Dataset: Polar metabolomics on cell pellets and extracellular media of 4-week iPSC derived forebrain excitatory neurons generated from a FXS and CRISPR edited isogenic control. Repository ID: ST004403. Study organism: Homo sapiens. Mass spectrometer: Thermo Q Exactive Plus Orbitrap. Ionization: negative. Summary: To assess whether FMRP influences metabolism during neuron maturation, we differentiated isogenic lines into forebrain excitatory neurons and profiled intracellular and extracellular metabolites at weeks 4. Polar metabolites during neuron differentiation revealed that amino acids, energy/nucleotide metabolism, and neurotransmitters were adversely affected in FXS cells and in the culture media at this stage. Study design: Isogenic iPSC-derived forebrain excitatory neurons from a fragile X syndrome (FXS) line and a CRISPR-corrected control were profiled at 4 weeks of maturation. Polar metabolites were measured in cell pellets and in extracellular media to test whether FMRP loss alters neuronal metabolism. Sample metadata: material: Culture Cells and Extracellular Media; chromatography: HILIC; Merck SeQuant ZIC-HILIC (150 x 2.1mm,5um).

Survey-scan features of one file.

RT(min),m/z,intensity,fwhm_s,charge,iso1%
5.74,133.051,1.9e6,23,-,-
5.74,122.035,1.9e6,10,1,5
5.74,123.055,1.9e6,23,-,-
5.74,163.062,1.8e6,24,-,-
5.74,150.066,1.8e6,23,-,-
5.74,159.067,1.7e6,24,-,-
5.74,186.078,1.6e6,23,1,10
5.74,81.044,1.6e6,10,-,-
5.74,124.051,1.4e6,11,-,-
5.74,82.040,1.3e6,11,-,-
5.74,110.035,1.2e6,21,-,-
5.74,95.024,1.2e6,10,-,-
5.74,99.019,1.1e6,10,-,-
5.74,138.066,1.0e6,10,-,-
5.74,93.008,9.9e5,10,-,-
5.74,108.019,9.8e5,10,-,-
5.74,173.082,9.6e5,20,-,-
5.74,111.055,9.5e5,23,-,-
5.74,172.062,8.7e5,24,-,-
5.74,86.023,8.6e5,24,-,-
5.74,173.046,8.4e5,23,-,-
5.74,187.062,7.8e5,24,-,-
5.74,125.035,7.6e5,11,-,-
5.77,148.043,4.0e6,13,-,-
5.79,203.082,1.9e7,14,1,11
5.79,189.078,1.1e6,21,-,-
5.79,146.071,9.5e5,23,-,-
5.79,497.173,3.5e6,10,1,19
5.81,132.056,6.3e6,23,-,-
5.81,145.051,5.8e6,20,1,8
5.81,131.035,2.9e6,23,-,-
5.81,118.040,2.4e6,23,1,6
5.81,171.067,2.4e6,23,-,-
5.81,130.040,2.3e6,13,-,-
5.81,121.051,2.2e6,24,-,-
5.81,411.057,2.2e6,10,1,16
5.81,105.045,2.2e6,24,1,9
5.81,157.051,2.1e6,20,-,-
5.81,120.056,1.9e6,17,1,7
5.81,147.067,1.4e6,23,-,-
